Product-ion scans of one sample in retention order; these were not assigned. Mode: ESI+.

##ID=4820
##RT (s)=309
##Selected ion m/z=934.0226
'269.005','26'
'432.988','46'
'441.997','133'
'515.013','26'
'524.013','295'
'532.977','26'
'606.015','1000'
'688.013','863'
'770.021','433'
'852.033','131'
'852.087','26'
$$$$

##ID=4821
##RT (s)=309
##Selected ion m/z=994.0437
'514.997','39'
'524.007','61'
'606.025','255'
'666.024','42'
'688.028','344'
'770.021','1000'
'852.033','365'
'933.999','192'
$$$$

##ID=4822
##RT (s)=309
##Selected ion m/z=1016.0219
'268.996','26'
'432.997','21'
'442.012','35'
'515.013','21'
'523.994','135'
'524.029','69'
'606.011','267'
'688.009','1000'
'770.017','641'
'852.005','699'
'934.003','135'
'934.033','159'
'1016.020','45'
$$$$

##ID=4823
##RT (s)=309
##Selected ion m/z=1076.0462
'514.987','34'
'606.001','49'
'606.018','40'
'678.986','26'
'688.020','206'
'748.013','22'
'770.021','165'
'852.029','1000'
'934.016','285'
'1016.047','306'
$$$$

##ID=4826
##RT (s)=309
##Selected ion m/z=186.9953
'104.677','42'
'104.992','1000'
'105.777','21'
$$$$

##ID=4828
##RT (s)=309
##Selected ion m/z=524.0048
'104.991','981'
'186.997','302'
'195.996','255'
'268.996','31'
'277.996','1000'
'359.994','197'
'441.994','39'
$$$$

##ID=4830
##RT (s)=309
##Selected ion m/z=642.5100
'104.997','108'
'186.997','356'
'269.001','1000'
'278.003','40'
'350.999','60'
'360.023','40'
'432.994','60'
'433.017','40'
'441.997','40'
'442.020','40'
'523.994','60'
'524.007','40'
'524.039','40'
'605.991','40'
$$$$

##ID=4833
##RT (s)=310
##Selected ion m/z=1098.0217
'515.019','66'
'597.009','56'
'606.001','160'
'606.039','95'
'679.008','56'
'688.024','209'
'761.013','103'
'761.059','60'
'769.994','502'
'843.029','67'
'852.029','787'
'924.980','45'
'925.010','69'
'925.049','76'
'934.024','1000'
'1007.001','45'
'1015.997','323'
'1098.016','81'
$$$$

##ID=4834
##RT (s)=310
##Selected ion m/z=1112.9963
'433.006','28'
'515.003','52'
'538.947','37'
'538.993','28'
'620.932','37'
'620.981','62'
'621.002','28'
'702.958','73'
'702.985','112'
'769.974','28'
'784.969','344'
'843.050','37'
'866.992','628'
'933.986','28'
'948.973','1000'
'1030.990','625'
'1113.000','142'
$$$$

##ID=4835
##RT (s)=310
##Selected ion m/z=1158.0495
'432.994','23'
'515.003','35'
'524.048','23'
'605.997','35'
'606.035','35'
'679.012','35'
'688.002','47'
'688.039','35'
'688.065','35'
'770.037','203'
'829.991','35'
'830.060','35'
'843.025','35'
'851.960','63'
'852.021','240'
'934.020','1000'
'1016.006','333'
'1098.034','500'
$$$$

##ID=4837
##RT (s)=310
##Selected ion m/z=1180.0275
'514.991','82'
'515.010','175'
'679.005','109'
'679.030','136'
'688.009','108'
'761.009','109'
'761.036','136'
'761.071','82'
'770.017','179'
'843.033','225'
'852.017','849'
'924.985','136'
'925.032','109'
'934.037','564'
'1007.063','274'
'1016.020','1000'
'1098.030','264'
'1180.039','214'
$$$$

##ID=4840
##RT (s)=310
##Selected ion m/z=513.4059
'104.991','1000'
$$$$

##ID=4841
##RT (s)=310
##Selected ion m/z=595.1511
'186.984','500'
'268.992','1000'
'324.040','500'
$$$$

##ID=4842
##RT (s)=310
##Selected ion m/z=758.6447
'268.996','1000'
'430.930','1000'
'434.028','1000'
'512.949','1000'
'524.014','1000'
'594.928','1000'
'676.953','1000'
$$$$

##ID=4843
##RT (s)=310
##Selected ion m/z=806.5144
'104.994','308'
'186.990','308'
'186.999','154'
'269.006','1000'
'277.992','154'
'350.986','308'
'351.002','154'
'432.998','766'
'514.988','461'
'523.988','308'
'524.030','461'
'605.992','461'
'606.016','461'
'679.032','308'
'687.992','461'
'688.044','308'
'770.011','461'
'770.062','308'
$$$$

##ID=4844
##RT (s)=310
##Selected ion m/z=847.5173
'186.984','235'
'268.994','1000'
'269.019','235'
'356.051','235'
'433.012','588'
'433.039','353'
'438.015','235'
'514.992','471'
'515.020','748'
'520.001','235'
'520.026','235'
'520.042','235'
'523.998','235'
'542.019','235'
'542.039','235'
'606.005','471'
'688.014','471'
'770.050','353'
$$$$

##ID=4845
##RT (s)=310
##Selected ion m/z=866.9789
'104.988','27'
'128.946','27'
'186.980','27'
'186.999','55'
'268.994','110'
'292.963','137'
'374.949','320'
'433.001','137'
'456.962','403'
'514.982','55'
'515.004','82'
'538.968','1000'
'620.989','872'
'702.900','54'
'702.971','672'
'784.982','263'
'785.026','159'
'785.049','55'
$$$$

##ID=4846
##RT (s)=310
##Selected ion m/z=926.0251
'268.999','249'
'270.007','69'
'351.002','60'
'433.006','544'
'434.016','271'
'515.001','1000'
'516.009','870'
'517.018','26'
'597.010','511'
'598.010','667'
'679.010','190'
'680.021','367'
'681.014','21'
'761.026','60'
'762.019','177'
'843.031','36'
'844.018','74'
$$$$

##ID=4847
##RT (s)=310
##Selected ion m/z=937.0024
'269.001','1000'
'350.997','117'
'351.015','117'
'432.998','841'
'433.024','777'
'515.007','729'
'516.025','117'
'596.959','116'
'596.990','296'
'598.024','196'
'679.006','117'
'679.035','241'
'680.028','117'
'702.960','156'
'702.997','117'
'760.999','117'
'784.963','156'
'866.973','476'
$$$$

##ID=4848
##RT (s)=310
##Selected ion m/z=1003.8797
'268.996','250'
'351.002','250'
'433.012','500'
'514.966','250'
'514.992','750'
'515.023','750'
'516.003','250'
'596.993','1000'
'599.010','250'
'675.988','250'
'676.010','250'
'679.010','500'
'757.986','250'
'760.972','250'
'761.018','250'
'770.023','250'
'836.979','250'
'862.027','500'
$$$$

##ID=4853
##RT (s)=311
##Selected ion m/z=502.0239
'104.994','62'
'160.028','31'
'174.012','360'
'186.999','129'
'196.000','268'
'256.020','289'
'256.036','161'
'268.996','62'
'278.001','1000'
'338.008','149'
'338.027','61'
'359.994','93'
$$$$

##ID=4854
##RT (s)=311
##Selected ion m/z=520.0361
'104.995','39'
'162.013','39'
'186.995','39'
'192.019','1000'
'214.001','59'
'265.997','99'
'268.994','59'
'272.017','39'
'274.033','765'
'296.004','99'
'296.025','39'
'356.014','79'
'356.043','137'
'465.969','39'
$$$$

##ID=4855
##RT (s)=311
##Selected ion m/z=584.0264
'160.030','35'
'174.008','52'
'187.003','128'
'195.996','86'
'196.014','35'
'256.015','139'
'269.010','178'
'270.009','35'
'277.999','1000'
'324.045','35'
'338.019','520'
'351.013','35'
'360.002','662'
'420.003','35'
'442.009','456'
$$$$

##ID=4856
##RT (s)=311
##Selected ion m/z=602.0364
'186.995','31'
'192.019','354'
'214.001','31'
'265.988','31'
'268.996','47'
'271.001','31'
'273.200','31'
'274.021','1000'
'296.009','78'
'296.025','97'
'347.989','47'
'348.005','62'
'356.033','611'
'378.011','118'
'430.000','78'
'430.038','47'
'438.015','31'
'438.033','62'
$$$$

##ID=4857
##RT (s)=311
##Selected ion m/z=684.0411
'187.005','58'
'192.019','88'
'192.033','88'
'268.994','150'
'269.017','58'
'274.026','572'
'356.022','1000'
'378.003','88'
'430.017','146'
'430.041','58'
'438.042','178'
'460.013','117'
'511.982','58'
'512.001','117'
'512.033','58'
'520.033','117'
'542.012','88'
'542.039','88'
$$$$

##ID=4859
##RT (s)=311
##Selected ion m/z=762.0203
'104.991','32'
'186.995','104'
'187.998','24'
'268.996','1000'
'270.002','326'
'351.005','129'
'351.998','62'
'433.004','766'
'434.010','837'
'515.004','362'
'516.012','572'
'517.022','21'
'597.003','23'
'598.020','33'
$$$$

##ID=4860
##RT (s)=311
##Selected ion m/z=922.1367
'186.993','183'
'268.996','1000'
'269.006','274'
'269.984','183'
'432.974','183'
'432.995','366'
'433.012','183'
'433.021','183'
'433.992','183'
'434.004','274'
'514.988','274'
'515.027','274'
'516.000','366'
'516.022','183'
'597.031','183'
'676.007','183'
'758.017','183'
'761.003','183'
$$$$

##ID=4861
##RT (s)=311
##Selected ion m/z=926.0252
'186.993','38'
'269.001','193'
'270.005','44'
'350.999','48'
'433.006','450'
'434.010','238'
'515.007','1000'
'516.016','813'
'517.015','31'
'597.010','380'
'598.010','590'
'679.006','177'
'680.021','327'
'761.026','60'
'762.019','159'
'843.002','48'
'844.002','72'
'845.035','40'
$$$$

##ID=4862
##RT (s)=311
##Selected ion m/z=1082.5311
'268.992','483'
'432.998','483'
'433.021','483'
'433.998','322'
'514.982','640'
'515.023','1000'
'516.009','644'
'597.000','644'
'598.010','483'
'598.031','483'
'679.021','644'
'680.028','805'
'761.018','644'
'762.026','483'
'842.998','805'
'934.065','483'
'1007.007','483'
'1016.071','644'
$$$$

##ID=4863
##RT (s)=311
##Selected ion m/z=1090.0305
'268.994','71'
'433.001','161'
'434.013','56'
'514.998','384'
'516.000','167'
'597.014','263'
'598.010','233'
'679.013','321'
'680.013','343'
'761.026','473'
'762.022','861'
'843.014','350'
'844.035','1000'
'845.043','51'
'925.025','186'
'926.034','604'
'1007.007','90'
'1008.024','246'
$$$$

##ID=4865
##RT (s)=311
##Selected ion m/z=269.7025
'104.992','1000'
'105.997','330'
$$$$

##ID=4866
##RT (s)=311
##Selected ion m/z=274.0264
'62.983','239'
'104.991','358'
'105.993','119'
'144.004','119'
'162.016','1000'
'174.010','119'
'192.023','710'
$$$$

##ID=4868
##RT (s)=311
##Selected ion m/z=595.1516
'160.033','1000'
'292.934','1000'
'348.975','1000'
'349.025','1000'
'349.041','1000'
$$$$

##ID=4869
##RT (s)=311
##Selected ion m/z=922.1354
'433.003','500'
'511.995','500'
'514.988','500'
'515.036','500'
'594.037','500'
'597.027','500'
'675.966','500'
'676.036','1000'
'679.053','500'
'758.005','500'
'836.966','500'
'840.026','1000'
$$$$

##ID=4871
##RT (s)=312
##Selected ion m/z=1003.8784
'186.997','333'
'269.012','333'
'433.006','667'
'511.982','333'
'620.961','667'
'702.930','1000'
'702.963','333'
'703.000','333'
'757.982','333'
'758.016','667'
'784.927','333'
'784.974','667'
'784.990','667'
'839.993','667'
'840.038','333'
'867.022','333'
'921.992','333'
'922.048','333'
$$$$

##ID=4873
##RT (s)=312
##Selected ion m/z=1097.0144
'268.996','631'
'433.003','790'
'433.024','316'
'515.001','786'
'597.027','631'
'678.980','474'
'679.006','1000'
'761.006','790'
'761.049','631'
'842.981','470'
'843.010','902'
'859.014','631'
'925.016','790'
'948.953','631'
'949.018','474'
'1007.015','850'
'1031.023','474'
'1089.044','474'
$$$$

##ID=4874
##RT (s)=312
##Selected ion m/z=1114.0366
'268.999','41'
'433.009','41'
'621.973','83'
'702.974','83'
'703.966','83'
'703.992','83'
'784.923','61'
'784.958','118'
'785.002','144'
'785.959','233'
'785.979','362'
'867.006','242'
'867.987','599'
'948.979','293'
'949.966','1000'
'1030.955','141'
'1031.984','698'
'1114.051','61'
$$$$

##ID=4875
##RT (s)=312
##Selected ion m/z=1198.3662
'43.930','71'
'269.003','218'
'350.997','71'
'433.009','427'
'515.007','1000'
'515.996','89'
'597.007','449'
'679.013','439'
'761.010','386'
'843.002','833'
'844.014','123'
'925.024','543'
'925.999','185'
'926.029','120'
'1007.033','659'
'1008.032','242'
'1089.053','437'
'1171.007','406'
$$$$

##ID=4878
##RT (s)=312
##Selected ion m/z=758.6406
'186.984','333'
'186.997','333'
'268.989','333'
'269.003','333'
'270.000','333'
'344.975','333'
'346.007','333'
'348.957','333'
'348.993','333'
'429.982','333'
'430.915','333'
'432.989','333'
'433.018','667'
'509.004','333'
'512.924','1000'
'512.952','667'
'512.975','333'
'515.004','667'
$$$$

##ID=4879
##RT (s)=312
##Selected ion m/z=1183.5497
'432.992','328'
'514.998','1000'
'597.003','490'
'597.027','525'
'679.017','492'
'761.018','409'
'761.041','442'
'843.014','492'
'844.010','367'
'925.024','418'
'925.054','385'
'1007.024','325'
'1030.964','367'
'1089.012','311'
'1112.992','367'
'1113.006','304'
'1113.976','639'
'1114.028','304'
$$$$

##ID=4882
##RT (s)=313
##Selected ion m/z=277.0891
'277.072','500'
'277.093','500'
'277.109','1000'
$$$$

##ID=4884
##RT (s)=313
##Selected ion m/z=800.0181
'268.992','200'
'292.948','200'
'292.972','200'
'432.977','200'
'434.004','200'
'494.031','1000'
'576.006','200'
'576.064','200'
'576.094','200'
'597.013','200'
'658.042','400'
'658.060','200'
'740.029','400'
'740.044','200'
$$$$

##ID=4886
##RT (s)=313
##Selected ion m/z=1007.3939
'268.994','83'
'433.006','240'
'515.007','1000'
'516.009','24'
'597.013','256'
'679.009','607'
'680.009','21'
'761.013','219'
'843.018','261'
'844.022','24'
'925.037','45'
$$$$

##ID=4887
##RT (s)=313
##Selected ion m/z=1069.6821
'186.991','146'
'269.003','337'
'351.010','194'
'433.012','467'
'514.988','1000'
'596.986','243'
'597.010','476'
'679.016','709'
'680.005','146'
'760.998','383'
'761.087','194'
'784.997','146'
'843.018','584'
'924.990','194'
'925.054','194'
'1007.019','353'
'1007.068','194'
'1030.968','243'
$$$$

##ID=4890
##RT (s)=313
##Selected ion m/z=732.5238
'104.992','303'
'187.001','528'
'187.998','87'
'268.998','1000'
'270.007','155'
'292.960','128'
'350.999','57'
'351.015','46'
'374.962','115'
'432.994','130'
'434.010','57'
'456.961','157'
'538.967','165'
'539.976','92'
'620.967','250'
'621.983','173'
'702.963','305'
'703.976','122'
$$$$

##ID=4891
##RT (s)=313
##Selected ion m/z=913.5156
'104.989','172'
'186.997','258'
'268.998','1000'
'270.000','172'
'350.986','172'
'351.044','86'
'432.971','86'
'433.000','534'
'434.004','172'
'434.024','86'
'490.965','172'
'514.994','172'
'515.029','258'
'516.002','172'
'516.983','86'
'517.015','86'
'761.025','172'
'843.038','172'
$$$$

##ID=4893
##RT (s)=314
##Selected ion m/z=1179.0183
'268.996','391'
'432.994','589'
'515.013','911'
'597.013','363'
'679.002','415'
'761.029','613'
'843.030','1000'
'843.083','226'
'858.955','282'
'859.001','226'
'925.049','536'
'940.987','282'
'1007.010','581'
'1007.046','686'
'1007.117','226'
'1023.006','282'
'1088.992','282'
'1171.050','282'
$$$$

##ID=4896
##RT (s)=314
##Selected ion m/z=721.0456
'104.989','95'
'186.997','266'
'188.001','33'
'269.001','1000'
'270.000','179'
'271.003','82'
'351.004','111'
'352.005','34'
'433.009','457'
'434.007','173'
'435.003','111'
'515.004','280'
'516.005','157'
'517.015','95'
'597.013','58'
'597.030','38'
'598.033','29'
'599.027','24'
$$$$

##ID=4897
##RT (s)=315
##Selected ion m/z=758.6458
'104.987','200'
'186.999','200'
'268.998','1000'
'269.024','200'
'271.000','200'
'344.991','200'
'345.989','200'
'348.875','200'
'430.894','200'
'432.994','600'
'433.009','600'
'508.991','600'
'512.911','400'
'512.952','400'
'515.010','400'
'594.914','400'
'594.938','400'
'594.958','400'
$$$$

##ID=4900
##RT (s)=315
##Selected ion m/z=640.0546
'104.994','82'
'148.031','349'
'186.989','172'
'187.998','41'
'230.033','62'
'230.043','41'
'269.008','406'
'270.000','251'
'271.003','140'
'272.003','41'
'272.019','41'
'312.041','1000'
'353.008','62'
'394.040','62'
'432.986','82'
'433.015','119'
'435.011','62'
'436.041','62'
$$$$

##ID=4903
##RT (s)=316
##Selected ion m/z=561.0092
'84.959','57'
'150.995','637'
'172.987','171'
'187.009','114'
'232.998','171'
'233.015','171'
'233.039','171'
'233.052','286'
'254.991','229'
'269.003','171'
'315.009','1000'
'315.054','229'
'315.069','114'
'336.988','384'
'337.045','171'
'418.986','229'
'419.001','114'
'419.018','114'
$$$$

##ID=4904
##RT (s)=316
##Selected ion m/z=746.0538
'172.036','116'
'186.995','231'
'269.001','116'
'270.002','116'
'336.040','1000'
'417.983','116'
'418.035','231'
'418.049','231'
'418.072','116'
'433.003','231'
'499.999','116'
'500.034','463'
'500.074','463'
'515.017','231'
'582.056','463'
$$$$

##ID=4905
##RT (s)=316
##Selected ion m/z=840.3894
'268.987','1000'
'269.012','1000'
'344.980','667'
'344.999','333'
'432.994','1000'
'508.966','333'
'508.991','333'
'509.039','333'
'514.985','333'
'590.975','1000'
'594.924','333'
'597.017','333'
'678.991','333'
'679.016','333'
$$$$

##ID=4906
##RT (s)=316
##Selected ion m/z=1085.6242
'514.978','500'
'515.010','500'
'597.003','500'
'597.041','500'
'679.002','500'
'760.971','500'
'836.958','500'
'840.034','500'
'843.018','500'
'911.025','500'
'920.994','500'
'921.945','500'
'922.022','500'
'1003.455','1000'
'1003.932','500'
'1004.030','500'
'1004.065','500'
'1007.042','500'
$$$$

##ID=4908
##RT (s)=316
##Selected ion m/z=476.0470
'104.989','103'
'105.005','26'
'105.998','51'
'148.033','1000'
'186.986','103'
'187.011','26'
'187.992','51'
'188.009','51'
'188.999','51'
'230.041','129'
'268.987','51'
'269.008','129'
'269.990','26'
'271.007','51'
'312.033','77'
$$$$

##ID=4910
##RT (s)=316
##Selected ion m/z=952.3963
'186.997','77'
'269.001','581'
'270.002','37'
'350.996','108'
'433.000','670'
'515.000','1000'
'515.996','103'
'597.010','447'
'598.020','49'
'679.020','507'
'680.027','56'
'761.013','334'
'762.045','76'
'843.034','412'
'844.026','70'
'844.066','46'
'925.049','237'
'925.105','46'
$$$$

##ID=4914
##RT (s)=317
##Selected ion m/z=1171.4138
'269.001','83'
'433.006','156'
'515.007','465'
'516.005','31'
'597.020','199'
'679.023','449'
'680.020','34'
'761.017','321'
'762.014','34'
'843.022','1000'
'844.038','85'
'925.028','307'
'926.041','53'
'1007.042','415'
'1008.036','78'
'1089.025','100'
'1090.045','49'
$$$$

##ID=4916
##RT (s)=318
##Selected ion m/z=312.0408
'104.991','58'
'148.035','1000'
$$$$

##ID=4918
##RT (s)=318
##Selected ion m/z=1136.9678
'432.995','109'
'433.027','71'
'515.017','109'
'596.993','71'
'679.009','71'
'760.998','109'
'808.922','180'
'808.942','109'
'843.051','109'
'890.898','109'
'890.956','367'
'972.941','1000'
'1013.944','109'
'1054.898','432'
'1054.930','415'
'1054.975','524'
'1095.941','109'
'1136.967','272'
$$$$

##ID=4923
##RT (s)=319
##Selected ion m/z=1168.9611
'268.987','38'
'269.003','38'
'676.927','77'
'758.953','77'
'840.922','220'
'840.958','253'
'840.999','77'
'922.939','604'
'923.008','203'
'1004.916','846'
'1005.085','77'
'1007.055','77'
'1026.925','77'
'1086.944','1000'
'1108.907','154'
'1108.939','77'
'1108.991','77'
'1109.019','77'
$$$$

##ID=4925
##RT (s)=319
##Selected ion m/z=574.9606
'104.995','600'
'165.017','200'
'186.980','200'
'186.995','600'
'246.957','800'
'247.010','600'
'268.996','1000'
'269.012','400'
'292.963','200'
'328.998','400'
'329.019','600'
'329.031','200'
'350.975','400'
'410.971','400'
'491.956','200'
$$$$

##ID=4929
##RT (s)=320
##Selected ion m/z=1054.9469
'433.015','78'
'515.010','78'
'597.020','78'
'644.918','78'
'679.027','78'
'726.896','78'
'726.926','194'
'726.964','78'
'726.987','78'
'761.029','78'
'784.970','78'
'808.938','324'
'867.005','116'
'890.931','1000'
'890.985','446'
'948.991','116'
'972.923','629'
'1054.938','224'
$$$$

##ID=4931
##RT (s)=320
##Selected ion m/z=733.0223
'104.989','239'
'186.991','457'
'268.998','1000'
'270.002','135'
'271.005','107'
'292.965','150'
'374.973','107'
'433.009','135'
'456.976','107'
'487.006','107'
'487.031','234'
'538.996','208'
'620.964','183'
'622.958','135'
'622.986','135'
'702.973','198'
'703.965','155'
'703.976','135'
$$$$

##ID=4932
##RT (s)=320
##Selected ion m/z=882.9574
'268.994','736'
'374.959','292'
'390.938','444'
'390.991','292'
'391.008','444'
'433.009','444'
'456.946','292'
'472.950','444'
'514.997','444'
'538.954','444'
'554.928','583'
'554.998','444'
'620.956','583'
'620.984','444'
'636.945','1000'
'659.040','444'
'718.946','736'
'718.969','583'
$$$$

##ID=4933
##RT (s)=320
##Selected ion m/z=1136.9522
'269.010','74'
'433.017','74'
'514.984','74'
'515.016','112'
'516.018','74'
'644.964','74'
'726.899','74'
'761.017','74'
'808.909','112'
'808.941','112'
'808.965','186'
'843.033','74'
'890.934','344'
'890.968','267'
'972.944','1000'
'1054.965','838'
'1055.006','586'
'1136.938','467'
$$$$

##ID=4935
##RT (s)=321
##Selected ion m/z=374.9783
'128.954','1000'
$$$$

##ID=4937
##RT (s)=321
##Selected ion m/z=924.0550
'128.951','159'
'186.993','239'
'268.987','318'
'433.012','318'
'433.023','239'
'514.978','159'
'515.013','398'
'536.012','159'
'594.944','159'
'596.069','159'
'617.984','398'
'618.015','398'
'677.932','239'
'700.000','915'
'782.004','1000'
'841.989','239'
'863.966','318'
'864.003','472'
$$$$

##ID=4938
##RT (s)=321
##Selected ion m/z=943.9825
'104.991','333'
'268.980','333'
'284.972','333'
'350.980','333'
'432.979','667'
'433.032','333'
'448.985','333'
'514.997','667'
'515.026','667'
'532.987','1000'
'533.974','667'
'615.959','667'
'616.039','667'
'616.064','1000'
'616.092','1000'
'780.028','667'
'780.071','667'
'861.952','667'
$$$$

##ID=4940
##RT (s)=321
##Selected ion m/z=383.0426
'104.005','72'
'120.970','72'
'128.959','72'
'160.005','72'
'201.023','144'
'201.037','144'
'219.042','1000'
'223.009','72'
'241.020','144'
'241.035','144'
$$$$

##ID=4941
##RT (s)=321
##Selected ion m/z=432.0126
'134.036','45'
'156.008','224'
'164.927','45'
'186.999','45'
'216.986','90'
'238.962','45'
'350.020','1000'
'371.997','45'
'372.011','45'
$$$$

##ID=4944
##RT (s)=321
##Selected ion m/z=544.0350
'104.989','667'
'134.013','1000'
'186.986','667'
'186.997','667'
'244.938','333'
'268.987','667'
'269.005','667'
'298.004','667'
'298.011','1000'
'326.937','333'
'326.957','667'
'408.945','667'
'430.933','333'
'490.953','333'
'490.975','667'
'512.911','333'
$$$$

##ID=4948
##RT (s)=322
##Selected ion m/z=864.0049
'268.994','293'
'292.951','146'
'292.972','293'
'374.965','146'
'433.027','293'
'515.010','293'
'535.999','293'
'538.974','293'
'618.012','1000'
'618.054','293'
'678.972','146'
'697.812','146'
'699.945','146'
'700.004','728'
'700.067','146'
'781.965','146'
'782.012','732'
'782.040','293'
$$$$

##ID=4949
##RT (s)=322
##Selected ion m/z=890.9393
'268.980','333'
'269.005','333'
'433.003','667'
'487.019','333'
'562.872','333'
'562.912','1000'
'562.935','667'
'617.995','333'
'644.897','1000'
'644.911','1000'
'644.932','667'
'644.975','333'
'666.976','333'
'726.888','333'
'726.942','1000'
'726.998','333'
'808.922','667'
'808.970','667'
$$$$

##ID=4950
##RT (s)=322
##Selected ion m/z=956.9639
'268.980','181'
'268.999','724'
'284.963','181'
'284.982','181'
'432.989','362'
'433.012','543'
'569.016','724'
'569.040','362'
'569.060','362'
'629.083','362'
'651.006','362'
'651.039','543'
'733.028','720'
'733.047','1000'
'755.001','362'
'815.036','362'
'897.044','362'
'897.061','362'
$$$$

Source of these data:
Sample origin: Homo sapiens
Mass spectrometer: ABI Sciex 6600 TripleTOF
Study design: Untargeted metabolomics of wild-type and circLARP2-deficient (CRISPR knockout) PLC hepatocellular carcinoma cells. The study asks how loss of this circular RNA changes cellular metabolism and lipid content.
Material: Cultured cells
Genotype: circLARP2 knockout
Strain: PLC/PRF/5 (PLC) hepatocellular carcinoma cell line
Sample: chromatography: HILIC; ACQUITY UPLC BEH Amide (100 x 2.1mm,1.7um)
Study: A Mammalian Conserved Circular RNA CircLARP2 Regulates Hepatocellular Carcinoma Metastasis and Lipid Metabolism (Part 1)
